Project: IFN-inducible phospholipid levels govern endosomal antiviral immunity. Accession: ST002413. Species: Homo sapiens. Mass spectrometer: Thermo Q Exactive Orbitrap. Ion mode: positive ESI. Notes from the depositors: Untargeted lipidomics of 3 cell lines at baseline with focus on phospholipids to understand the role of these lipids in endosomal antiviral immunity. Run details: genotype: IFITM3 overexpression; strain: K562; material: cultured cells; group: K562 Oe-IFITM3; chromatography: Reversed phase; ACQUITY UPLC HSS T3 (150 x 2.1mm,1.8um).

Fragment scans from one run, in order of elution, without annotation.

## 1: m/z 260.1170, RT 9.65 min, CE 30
- 194.993=7.1
- 179.993=8.2
- 178.960=9.2
- 177.043=10.5
- 177.018=8.9
- 176.983=35.0
- 176.023=9.7
- 175.985=9.2
- 160.045=16.8
- 158.972=19.8
- 158.012=19.4
- 140.002=13.5
- 134.997=13.3
- 132.138=35.8
- 116.986=45.7
- 114.983=7.5
- 101.950=7.0
- 98.976=100.0

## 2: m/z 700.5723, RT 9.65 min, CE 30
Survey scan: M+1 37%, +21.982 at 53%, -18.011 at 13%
- 648.857=11.2
- 533.867=12.2
- 509.879=13.8
- 265.272=21.9
- 264.267=64.7
- 184.073=100.0
- 119.983=10.2
- 92.076=25.5
- 59.061=14.3

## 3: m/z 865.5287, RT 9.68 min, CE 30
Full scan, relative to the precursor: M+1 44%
- 588.334=32.0
- 586.080=25.4
- 254.895=25.9
- 192.105=21.6
- 188.001=28.1
- 184.074=34.3
- 146.982=100.0
- 92.079=49.0
- 92.074=30.9

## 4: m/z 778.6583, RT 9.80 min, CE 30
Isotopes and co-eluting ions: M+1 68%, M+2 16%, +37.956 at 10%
- 754.951=36.4
- 289.059=28.1
- 280.309=28.5
- 271.048=100.0
- 255.053=76.2
- 243.016=40.6
- 240.058=40.1
- 239.059=67.9
- 227.021=57.4
- 184.073=91.0
- 179.197=31.9
- 146.982=41.4

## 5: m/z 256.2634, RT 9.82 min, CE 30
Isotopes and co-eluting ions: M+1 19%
- 256.263=75.8
- 194.993=61.8
- 176.983=47.5
- 176.023=87.8
- 175.985=86.5
- 173.941=40.0
- 171.944=84.2
- 158.012=53.8
- 157.974=20.3
- 153.934=42.0
- 152.938=26.6
- 131.996=20.4
- 116.986=42.3
- 104.993=45.2
- 98.987=19.8
- 98.976=100.0
- 92.077=31.7
- 58.066=31.9

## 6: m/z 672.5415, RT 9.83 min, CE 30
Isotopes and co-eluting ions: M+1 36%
- 364.245=51.5
- 92.079=100.0
- 92.074=68.2
- 87.095=44.1
- 76.006=52.4
- 59.061=76.4
- 57.071=71.2

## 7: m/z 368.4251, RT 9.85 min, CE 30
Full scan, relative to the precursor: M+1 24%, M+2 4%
- 368.425=100.0
- 289.220=8.4
- 139.064=6.4
- 129.055=14.9
- 120.966=10.7
- 111.044=9.0
- 108.080=6.6
- 107.967=9.5
- 95.086=6.6
- 71.086=8.0

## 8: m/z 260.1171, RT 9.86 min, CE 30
- 258.279=7.0
- 179.993=7.1
- 178.959=9.0
- 177.980=6.8
- 177.043=11.9
- 177.018=9.3
- 176.983=29.5
- 176.023=11.6
- 175.986=12.2
- 160.046=16.1
- 159.007=8.4
- 158.973=21.1
- 158.012=18.8
- 140.002=8.6
- 134.997=15.9
- 132.138=35.3
- 116.986=46.0
- 98.976=100.0

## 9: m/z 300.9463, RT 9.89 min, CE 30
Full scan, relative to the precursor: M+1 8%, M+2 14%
- 299.313=12.8
- 259.217=11.8
- 240.232=56.8
- 234.187=13.2
- 181.983=12.1
- 180.180=16.1
- 138.939=18.7
- 136.940=100.0
- 102.092=17.7
- 93.869=12.8
- 92.080=20.0
- 80.949=18.2
- 59.061=19.6

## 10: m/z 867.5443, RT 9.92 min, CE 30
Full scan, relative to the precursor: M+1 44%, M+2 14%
- 782.571=45.9
- 724.495=17.7
- 723.495=29.6
- 600.509=18.9
- 599.505=18.0
- 586.367=11.4
- 577.520=22.7
- 561.778=11.4
- 206.930=9.5
- 152.950=9.2
- 146.982=100.0
- 95.984=10.0
- 92.080=16.6
- 92.075=18.2
- 86.097=30.1
- 69.055=8.9

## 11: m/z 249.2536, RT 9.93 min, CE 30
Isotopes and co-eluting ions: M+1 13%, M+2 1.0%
- 190.012=1.2
- 133.142=7.1
- 132.138=100.0
- 119.126=2.5
- 118.123=35.7
- 90.092=2.5
- 86.097=1.5
- 72.082=2.1

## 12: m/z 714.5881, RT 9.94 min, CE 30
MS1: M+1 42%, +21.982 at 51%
- 469.353=33.3
- 441.321=50.7
- 304.334=33.6
- 213.112=99.2
- 184.073=100.0
- 157.086=37.2
- 136.941=55.2
- 117.889=35.7
- 111.081=54.9
- 96.094=29.6
- 92.077=71.0
- 85.102=48.8
- 83.086=64.6
- 81.071=35.4
- 71.086=45.6
- 59.061=47.2
- 57.071=71.4

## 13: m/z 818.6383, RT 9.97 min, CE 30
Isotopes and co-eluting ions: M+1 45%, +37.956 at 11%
- 806.083=5.1
- 480.331=5.0
- 220.076=4.2
- 220.054=4.2
- 185.076=6.9
- 184.073=100.0
- 146.982=5.8
- 92.080=8.0
- 92.075=8.4
- 86.097=9.5

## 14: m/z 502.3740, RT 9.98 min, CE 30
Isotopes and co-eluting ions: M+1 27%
- 358.895=47.6
- 295.793=43.3
- 102.128=100.0
- 92.944=43.0
- 92.078=43.6
- 89.060=67.0
- 88.113=44.1
- 79.065=41.2
- 71.903=42.6
- 71.086=54.5
- 59.061=98.9
- 57.071=49.0

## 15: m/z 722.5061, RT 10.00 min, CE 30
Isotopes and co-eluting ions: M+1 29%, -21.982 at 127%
- 579.527=78.5
- 578.521=100.0
- 520.261=36.9
- 377.298=40.0
- 282.783=37.1
- 238.157=41.7
- 184.074=49.6
- 136.099=38.5
- 133.086=48.2
- 108.036=38.6
- 95.086=43.8
- 92.078=98.2
- 89.060=51.9
- 69.071=58.1
- 59.061=43.0
- 57.071=52.8

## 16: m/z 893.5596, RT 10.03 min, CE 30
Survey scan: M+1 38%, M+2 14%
- 808.581=36.5
- 749.501=36.3
- 625.512=29.2
- 618.341=26.9
- 427.334=24.1
- 146.982=100.0
- 93.108=19.8
- 92.076=29.4
- 87.886=17.5
- 86.097=41.7
- 79.871=20.2

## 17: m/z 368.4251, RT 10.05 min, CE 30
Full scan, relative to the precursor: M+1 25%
- 368.425=100.0
- 268.263=4.3
- 249.924=4.9
- 147.065=6.2
- 129.055=12.3
- 111.044=7.1
- 102.128=5.2
- 92.079=7.1
- 71.086=5.3
- 68.961=3.5
- 59.061=3.9
- 57.071=4.2

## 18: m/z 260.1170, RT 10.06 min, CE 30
- 178.959=9.5
- 177.043=10.0
- 177.018=12.2
- 176.983=34.2
- 176.023=10.5
- 175.985=8.3
- 160.046=17.9
- 159.008=8.9
- 158.973=22.4
- 158.012=17.8
- 146.154=8.6
- 140.002=8.3
- 135.957=9.0
- 134.996=11.8
- 132.138=43.7
- 116.986=40.8
- 101.950=8.7
- 98.976=100.0

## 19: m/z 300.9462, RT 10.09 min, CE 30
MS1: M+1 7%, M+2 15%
- 266.719=21.2
- 245.041=21.8
- 240.230=100.0
- 199.990=26.4
- 168.052=21.2
- 154.811=22.7
- 153.967=24.1
- 136.940=83.0
- 114.115=20.3
- 92.077=23.9
- 67.025=18.5

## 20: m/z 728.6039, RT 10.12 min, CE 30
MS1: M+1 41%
- 725.916=40.7
- 550.553=89.2
- 514.016=34.7
- 455.336=62.1
- 403.481=34.4
- 284.296=50.9
- 213.112=94.7
- 184.073=100.0
- 136.940=49.3
- 109.102=37.5
- 95.086=39.8
- 92.079=61.6
- 83.086=41.0
- 71.086=36.0
- 67.055=40.4
- 64.975=31.8
- 59.061=49.8
- 57.071=36.8

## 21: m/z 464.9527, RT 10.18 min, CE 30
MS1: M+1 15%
- 393.087=41.8
- 326.350=28.6
- 285.206=25.3
- 202.115=24.0
- 177.203=26.1
- 136.940=100.0

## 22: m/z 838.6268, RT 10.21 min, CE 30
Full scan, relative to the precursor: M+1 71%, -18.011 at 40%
- 774.539=12.4
- 773.545=15.8
- 717.069=10.9
- 442.411=9.1
- 393.022=8.7
- 392.964=8.0
- 268.978=9.5
- 184.073=100.0
- 143.098=8.2
- 112.896=8.1
- 86.097=17.3

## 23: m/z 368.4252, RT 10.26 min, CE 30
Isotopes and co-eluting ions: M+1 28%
- 368.425=100.0
- 183.104=3.1
- 142.859=3.4
- 129.055=8.4
- 120.966=3.7
- 111.044=3.8
- 107.013=2.7
- 102.128=4.6
- 101.060=4.3
- 92.079=6.9
- 83.087=2.8
- 71.086=3.2
- 59.976=2.7
- 57.071=2.8

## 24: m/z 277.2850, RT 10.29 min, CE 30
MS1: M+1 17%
- 195.989=25.4
- 194.992=17.0
- 177.043=24.3
- 177.018=18.1
- 176.983=44.9
- 176.023=19.7
- 159.007=11.5
- 158.973=23.6
- 158.013=18.2
- 153.967=20.1
- 149.023=53.9
- 146.154=77.7
- 134.996=9.8
- 132.138=27.3
- 116.986=45.8
- 112.896=13.0
- 98.976=100.0
- 57.071=13.9

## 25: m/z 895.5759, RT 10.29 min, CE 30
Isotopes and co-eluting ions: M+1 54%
- 877.610=18.1
- 810.602=28.3
- 751.527=28.1
- 687.501=16.6
- 627.530=35.0
- 517.055=15.4
- 465.536=14.1
- 240.930=12.0
- 146.982=100.0
- 92.076=37.0
- 86.097=25.8
- 77.005=11.9
- 74.926=10.6

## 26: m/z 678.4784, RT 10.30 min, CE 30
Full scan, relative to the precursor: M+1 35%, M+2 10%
- 605.867=47.7
- 341.294=55.7
- 326.920=48.7
- 247.204=47.1
- 188.057=45.6
- 184.074=55.7
- 140.081=42.3
- 123.005=38.4
- 110.066=42.6
- 92.078=100.0
- 89.060=85.8
- 71.086=53.6
- 56.974=34.3

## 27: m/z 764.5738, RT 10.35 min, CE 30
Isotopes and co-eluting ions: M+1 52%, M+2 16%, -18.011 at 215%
- 185.077=1.2
- 184.073=14.7
- 103.131=6.2
- 102.128=100.0
- 86.097=1.4
- 60.082=4.6

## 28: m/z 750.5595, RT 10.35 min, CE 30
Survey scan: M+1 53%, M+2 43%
- 607.560=1.1
- 606.551=1.7
- 184.073=3.4
- 95.086=1.4
- 89.116=5.2
- 88.113=100.0
- 57.071=1.3

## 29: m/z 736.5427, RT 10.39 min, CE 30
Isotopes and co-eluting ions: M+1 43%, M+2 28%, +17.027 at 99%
- 582.629=12.0
- 521.084=10.0
- 231.230=10.0
- 230.004=9.6
- 229.002=41.6
- 213.006=19.9
- 184.073=32.6
- 139.099=9.1
- 74.097=100.0
- 69.094=8.7
- 59.061=14.0

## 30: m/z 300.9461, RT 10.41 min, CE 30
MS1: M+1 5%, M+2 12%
- 240.232=89.8
- 195.988=23.0
- 136.940=100.0
- 118.160=19.9
- 117.146=17.4
- 91.055=18.1
- 80.948=20.7
- 59.061=58.3
- 55.052=17.5
- 52.945=19.5
- 52.026=16.0

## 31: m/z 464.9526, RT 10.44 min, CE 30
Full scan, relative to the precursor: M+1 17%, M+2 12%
- 441.864=45.2
- 393.086=72.1
- 364.086=36.4
- 268.317=39.0
- 193.926=41.1
- 136.940=100.0
- 112.984=41.0
- 107.967=68.5
- 85.935=33.0
- 61.051=30.6
- 59.061=87.8

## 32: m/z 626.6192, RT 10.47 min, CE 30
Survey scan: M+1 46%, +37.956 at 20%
- 409.022=4.0
- 264.731=3.3
- 164.072=3.4
- 136.940=3.5
- 92.077=7.2
- 88.113=3.1
- 59.061=100.0

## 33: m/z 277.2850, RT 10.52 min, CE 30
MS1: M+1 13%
- 195.988=26.8
- 194.993=26.9
- 177.978=19.1
- 177.043=17.9
- 177.018=20.0
- 176.982=49.2
- 176.023=20.1
- 159.007=22.5
- 158.972=27.7
- 158.012=15.1
- 153.967=15.5
- 149.023=74.0
- 146.154=55.2
- 132.138=23.7
- 116.986=42.8
- 112.896=16.9
- 98.976=100.0
- 57.071=20.1

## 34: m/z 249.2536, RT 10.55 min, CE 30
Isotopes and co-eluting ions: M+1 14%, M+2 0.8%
- 190.012=1.4
- 133.142=8.5
- 132.138=100.0
- 119.126=2.6
- 118.123=34.7
- 90.092=2.0
- 86.097=1.9
- 72.082=2.1

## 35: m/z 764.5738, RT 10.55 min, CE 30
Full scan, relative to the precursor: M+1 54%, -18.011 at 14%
- 684.332=2.2
- 535.444=2.3
- 418.285=2.1
- 389.184=1.9
- 308.345=2.6
- 264.268=9.5
- 184.073=12.5
- 136.940=1.9
- 133.086=2.6
- 103.131=8.0
- 102.128=100.0
- 89.060=3.8
- 86.097=2.2
- 85.102=2.1
- 71.086=1.8
- 60.082=3.7
- 59.061=3.3

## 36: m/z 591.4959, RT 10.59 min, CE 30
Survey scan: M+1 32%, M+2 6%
- 591.502=100.0
- 304.946=20.0
- 266.846=20.7
- 223.143=20.8
- 158.883=18.3
- 133.086=30.5
- 92.080=23.9
- 92.075=40.3
- 89.060=47.4
- 71.086=44.2
- 59.061=40.4
- 57.071=23.6

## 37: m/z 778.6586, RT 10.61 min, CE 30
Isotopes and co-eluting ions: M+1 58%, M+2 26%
- 491.344=13.1
- 444.056=8.4
- 289.059=18.2
- 272.049=14.4
- 271.048=88.7
- 261.027=10.4
- 256.053=10.4
- 255.053=52.7
- 253.037=9.8
- 243.017=36.7
- 240.058=9.0
- 239.058=67.2
- 227.021=43.7
- 211.028=9.6
- 185.077=13.3
- 184.073=100.0
- 118.123=15.1
- 59.061=11.5

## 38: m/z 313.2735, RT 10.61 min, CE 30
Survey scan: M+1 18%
- 313.273=63.5
- 291.054=36.6
- 256.264=67.4
- 186.849=38.6
- 149.023=49.3
- 109.101=35.4
- 104.977=30.9
- 98.095=30.8
- 92.078=77.5
- 91.055=73.1
- 85.102=58.2
- 71.087=53.7
- 59.061=36.0
- 57.071=100.0

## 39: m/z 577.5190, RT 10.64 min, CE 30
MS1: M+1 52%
- 577.512=58.5
- 434.171=38.6
- 264.267=100.0
- 136.940=55.5
- 123.096=31.9
- 102.128=37.4
- 97.102=54.0
- 95.086=90.9
- 92.079=87.0
- 85.102=59.8
- 83.086=58.9
- 71.086=60.3
- 69.071=41.2
- 67.055=51.2
- 59.061=59.3
- 57.071=83.2

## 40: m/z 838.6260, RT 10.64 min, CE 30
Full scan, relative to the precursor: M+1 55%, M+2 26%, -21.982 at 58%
- 774.537=60.8
- 773.545=100.0
- 350.680=33.6
- 280.119=34.4
- 274.282=31.3
- 268.977=32.5
- 184.073=88.1
- 146.982=51.8
- 92.077=30.1
- 86.097=28.7
- 76.936=25.9
- 59.061=24.3

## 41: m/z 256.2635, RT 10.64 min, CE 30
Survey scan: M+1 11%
- 256.264=100.0
- 194.993=44.8
- 189.956=23.0
- 176.982=43.2
- 176.023=37.9
- 175.985=89.1
- 173.941=30.4
- 171.944=97.6
- 158.012=44.6
- 153.934=52.7
- 152.937=40.0
- 116.986=35.7
- 104.993=48.0
- 98.976=49.5
- 95.087=32.6
- 92.079=30.7
- 58.066=31.6
- 57.071=30.3

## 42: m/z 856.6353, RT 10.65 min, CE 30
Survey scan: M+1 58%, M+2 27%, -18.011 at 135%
- 774.546=100.0
- 773.535=96.0
- 309.858=65.6
- 123.851=69.7
- 102.904=82.0

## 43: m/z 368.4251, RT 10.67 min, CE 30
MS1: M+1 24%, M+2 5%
- 368.425=100.0
- 333.933=3.5
- 325.901=3.4
- 268.261=5.2
- 209.846=3.0
- 147.065=3.4
- 129.055=7.8
- 111.044=5.8
- 101.060=6.0
- 71.086=4.6
- 59.061=4.3
- 57.071=4.6
- 56.985=2.7

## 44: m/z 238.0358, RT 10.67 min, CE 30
- 195.989=2.2
- 194.993=1.7
- 176.983=1.9
- 175.985=1.3
- 153.967=2.1
- 152.983=1.3
- 135.956=1.0
- 134.972=1.6
- 132.138=9.6
- 119.126=10.9
- 118.123=100.0
- 104.107=1.2
- 103.076=1.1
- 102.128=4.7
- 86.097=1.6
- 76.076=3.1
- 58.066=1.5

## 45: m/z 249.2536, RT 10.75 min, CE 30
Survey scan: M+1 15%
- 190.012=1.9
- 133.142=8.8
- 132.138=100.0
- 119.126=2.7
- 118.123=35.8
- 90.092=2.2
- 86.097=1.8
- 72.081=1.7
- 59.061=1.2

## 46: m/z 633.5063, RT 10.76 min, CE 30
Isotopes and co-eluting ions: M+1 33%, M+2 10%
- 633.504=73.4
- 423.037=36.8
- 411.346=39.6
- 302.695=36.9
- 283.262=62.1
- 264.269=43.7
- 250.253=46.1
- 247.205=40.9
- 133.086=43.0
- 104.861=34.8
- 102.911=33.3
- 102.128=48.7
- 95.086=50.3
- 89.060=100.0
- 85.102=54.0
- 71.086=43.5
- 59.061=67.0
- 57.071=94.8

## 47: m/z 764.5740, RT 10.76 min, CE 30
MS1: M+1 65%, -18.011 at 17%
- 759.952=3.4
- 645.287=3.6
- 493.914=3.4
- 357.727=3.3
- 290.227=3.4
- 280.168=3.3
- 195.059=4.2
- 184.073=11.7
- 103.131=5.7
- 102.128=100.0
- 92.078=3.4
- 89.061=5.9
- 60.082=7.7
- 59.061=7.2
- 57.071=3.2
- 56.999=2.8

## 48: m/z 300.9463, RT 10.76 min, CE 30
- 297.101=16.5
- 241.235=16.2
- 240.232=53.5
- 195.988=21.1
- 153.968=19.4
- 136.940=100.0
- 135.957=14.0
- 92.077=28.6
- 80.949=12.4
- 59.061=28.5

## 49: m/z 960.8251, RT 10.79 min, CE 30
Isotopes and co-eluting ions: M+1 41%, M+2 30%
- 204.725=40.7
- 172.254=47.6
- 126.654=45.7
- 117.737=48.6
- 92.077=100.0
- 85.626=39.8
- 85.102=42.3
- 84.114=41.5
- 73.708=39.6

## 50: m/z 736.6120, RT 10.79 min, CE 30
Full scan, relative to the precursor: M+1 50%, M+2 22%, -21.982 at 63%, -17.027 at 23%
- 698.028=20.5
- 529.893=22.8
- 508.131=24.9
- 403.067=20.1
- 273.772=19.8
- 230.002=20.0
- 229.001=100.0
- 213.006=55.2
- 197.011=31.8
- 144.056=19.0
- 102.128=33.3
- 92.077=47.9
- 61.024=19.6
- 59.061=26.4

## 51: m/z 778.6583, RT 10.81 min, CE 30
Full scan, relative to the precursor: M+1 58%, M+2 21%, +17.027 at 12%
- 289.059=13.0
- 273.048=10.7
- 272.049=19.7
- 271.048=100.0
- 257.049=8.9
- 256.055=14.9
- 255.054=58.8
- 253.037=11.3
- 244.019=9.1
- 243.017=47.8
- 241.057=8.2
- 240.059=15.5
- 239.058=60.6
- 227.022=38.1
- 211.027=13.2
- 184.073=19.6
- 118.123=11.7
- 59.061=10.0

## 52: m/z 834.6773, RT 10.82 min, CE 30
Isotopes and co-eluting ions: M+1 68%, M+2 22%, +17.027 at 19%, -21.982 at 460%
- 834.678=100.0
- 642.417=19.6
- 509.928=19.0
- 471.468=20.6
- 416.400=21.2
- 355.072=21.2
- 223.989=22.1
- 191.873=22.6
- 184.073=21.3
- 156.011=19.2
- 92.081=18.5
- 92.076=35.1
- 59.061=21.4

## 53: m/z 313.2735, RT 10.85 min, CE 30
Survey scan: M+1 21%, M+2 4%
- 313.273=60.5
- 256.263=100.0
- 97.101=79.3
- 95.086=78.8
- 92.079=99.3
- 91.055=78.0
- 83.086=69.3
- 81.070=43.8
- 71.086=93.6
- 63.048=38.4
- 59.061=45.9
- 57.071=72.8

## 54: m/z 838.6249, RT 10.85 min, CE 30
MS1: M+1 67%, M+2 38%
- 778.606=36.9
- 776.523=41.9
- 774.544=72.3
- 773.542=100.0
- 655.618=42.2
- 654.617=48.1
- 536.228=35.3
- 354.387=37.7
- 350.901=34.3
- 206.864=33.9
- 184.073=91.3
- 152.120=38.8
- 124.889=37.2
- 92.077=46.2
- 59.061=42.7

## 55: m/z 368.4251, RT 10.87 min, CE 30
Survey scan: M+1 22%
- 368.425=100.0
- 346.002=5.0
- 268.263=6.4
- 161.133=4.8
- 147.064=6.4
- 129.054=14.9
- 120.967=4.9
- 111.044=5.8
- 109.102=4.9
- 102.128=8.9
- 101.060=6.3
- 92.077=9.1
- 81.070=4.2
- 71.086=6.1
- 59.061=6.1

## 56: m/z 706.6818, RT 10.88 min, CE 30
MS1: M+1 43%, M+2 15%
- 697.186=7.4
- 653.545=7.4
- 424.818=7.8
- 321.774=6.2
- 251.052=6.2
- 130.896=5.3
- 92.080=8.1
- 92.075=10.3
- 59.061=100.0

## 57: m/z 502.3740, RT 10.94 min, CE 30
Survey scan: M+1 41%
- 422.722=29.0
- 165.091=32.5
- 133.086=45.8
- 102.128=100.0
- 89.060=64.5
- 88.113=32.9
- 71.086=62.3
- 59.061=58.4
- 57.071=33.6

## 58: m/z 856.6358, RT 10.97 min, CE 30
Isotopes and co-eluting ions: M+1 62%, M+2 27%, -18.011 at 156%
- 774.540=88.2
- 773.539=100.0
- 763.497=49.0
- 762.503=48.6
- 761.503=53.8
- 521.263=56.5
- 473.822=37.5
- 111.024=30.6

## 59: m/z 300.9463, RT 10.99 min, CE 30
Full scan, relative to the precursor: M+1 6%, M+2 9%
- 287.190=21.3
- 240.231=100.0
- 136.940=93.6
- 102.092=30.1
- 93.006=17.9
- 92.079=23.2
- 69.901=20.0
- 59.061=55.0

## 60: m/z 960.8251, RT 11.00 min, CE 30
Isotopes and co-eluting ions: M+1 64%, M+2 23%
- 453.107=100.0
- 386.008=79.2
- 165.899=84.0
- 102.072=85.9
- 85.102=88.2
- 81.999=82.2
- 71.086=78.8
- 68.014=69.5

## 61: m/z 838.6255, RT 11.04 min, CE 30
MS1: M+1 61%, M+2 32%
- 774.538=54.7
- 773.538=100.0
- 762.501=43.6
- 761.500=59.1
- 654.616=30.8
- 534.058=28.1
- 522.265=47.1
- 452.255=29.9
- 416.178=32.9
- 274.949=27.8
- 268.978=27.8
- 184.072=43.4
- 168.874=26.4
- 114.955=25.9
- 113.085=23.4
- 92.079=41.0
- 71.086=29.7
- 59.061=50.5

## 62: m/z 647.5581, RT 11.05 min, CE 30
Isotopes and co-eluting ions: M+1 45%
- 647.555=100.0
- 609.647=23.5
- 264.269=70.0
- 92.076=51.0
- 59.061=35.7

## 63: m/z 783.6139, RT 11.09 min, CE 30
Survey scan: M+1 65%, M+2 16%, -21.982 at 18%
- 424.086=41.0
- 273.044=39.0
- 184.073=79.0
- 102.128=100.0
- 76.094=32.1
- 69.071=36.6
- 63.970=29.8
- 62.092=35.1
- 59.061=74.4
- 55.976=34.6

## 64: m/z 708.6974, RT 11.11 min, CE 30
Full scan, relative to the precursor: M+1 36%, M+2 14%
- 629.164=6.1
- 224.166=6.2
- 178.075=5.2
- 114.081=5.1
- 88.983=4.6
- 59.061=100.0

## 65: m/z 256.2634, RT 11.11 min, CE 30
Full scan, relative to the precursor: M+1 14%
- 256.264=100.0
- 194.992=33.8
- 189.955=40.4
- 176.023=38.0
- 175.985=48.4
- 173.942=38.7
- 171.944=64.9
- 158.013=25.2
- 153.934=42.5
- 152.937=32.6
- 140.104=26.2
- 104.993=30.0
- 98.976=27.1
- 95.086=22.8
- 77.992=18.3
- 71.050=18.6
- 59.061=19.9
- 58.066=26.4

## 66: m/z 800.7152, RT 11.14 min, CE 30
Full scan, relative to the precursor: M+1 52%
- 184.073=2.2
- 103.131=6.6
- 102.128=100.0
- 92.078=1.5
- 60.082=4.8

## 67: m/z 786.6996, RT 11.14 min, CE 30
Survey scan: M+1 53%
- 575.191=1.6
- 472.309=1.4
- 453.554=1.3
- 399.713=1.2
- 332.352=1.1
- 184.073=9.5
- 105.001=1.3
- 92.076=2.1
- 89.116=5.7
- 88.113=100.0
- 76.915=1.1
- 71.086=1.3

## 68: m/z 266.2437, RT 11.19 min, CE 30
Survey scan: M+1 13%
- 249.183=1.9
- 205.887=1.9
- 186.995=2.0
- 151.074=1.9
- 147.157=2.7
- 146.154=15.4
- 133.142=16.4
- 132.138=100.0
- 118.123=2.9
- 104.993=25.9
- 102.128=12.3
- 98.984=11.0
- 97.102=2.0
- 95.086=1.8
- 92.077=3.6
- 90.092=3.9
- 86.097=2.5
- 59.061=13.9

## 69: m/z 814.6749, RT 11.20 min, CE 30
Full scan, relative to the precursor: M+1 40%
- 669.696=7.7
- 418.980=7.0
- 184.073=100.0
- 125.000=6.8
- 59.061=8.6
- 57.071=7.8

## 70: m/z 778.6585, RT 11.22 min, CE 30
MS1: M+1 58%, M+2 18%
- 535.649=5.2
- 491.338=8.2
- 289.059=14.8
- 273.045=9.4
- 272.049=18.3
- 271.048=100.0
- 256.053=10.2
- 255.053=58.3
- 253.037=9.0
- 244.019=5.0
- 243.017=42.4
- 240.059=10.4
- 239.059=59.4
- 227.022=50.0
- 214.985=4.7
- 211.027=11.0
- 150.009=4.9
- 59.061=10.2

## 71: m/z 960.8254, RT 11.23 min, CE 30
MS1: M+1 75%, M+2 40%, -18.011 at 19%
- 838.065=64.9
- 634.537=64.3
- 393.320=59.4
- 363.664=53.2
- 302.103=53.7
- 226.986=62.5
- 92.080=100.0
- 92.075=72.3
- 71.087=73.4
- 70.902=50.6

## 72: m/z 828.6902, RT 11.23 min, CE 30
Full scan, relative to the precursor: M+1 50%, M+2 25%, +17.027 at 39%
- 738.972=36.6
- 579.448=35.1
- 576.390=37.3
- 464.948=29.8
- 363.790=30.4
- 344.415=29.8
- 317.278=31.9
- 268.243=32.4
- 205.800=33.2
- 184.074=100.0
- 95.086=82.5
- 92.078=33.5
- 89.044=30.6
- 83.086=29.8
- 81.070=49.1
- 71.086=63.9
- 69.070=33.8
- 67.055=42.7

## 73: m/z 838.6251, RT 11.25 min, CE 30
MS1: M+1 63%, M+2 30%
- 775.536=37.7
- 774.543=78.7
- 773.533=100.0
- 726.044=27.4
- 551.149=28.9
- 540.425=29.1
- 521.259=74.5
- 416.397=31.5
- 380.967=32.7
- 332.060=33.5
- 128.986=27.3
- 59.061=39.7

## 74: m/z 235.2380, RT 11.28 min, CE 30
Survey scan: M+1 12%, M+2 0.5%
- 132.138=9.4
- 119.126=6.9
- 118.123=100.0
- 76.076=2.2
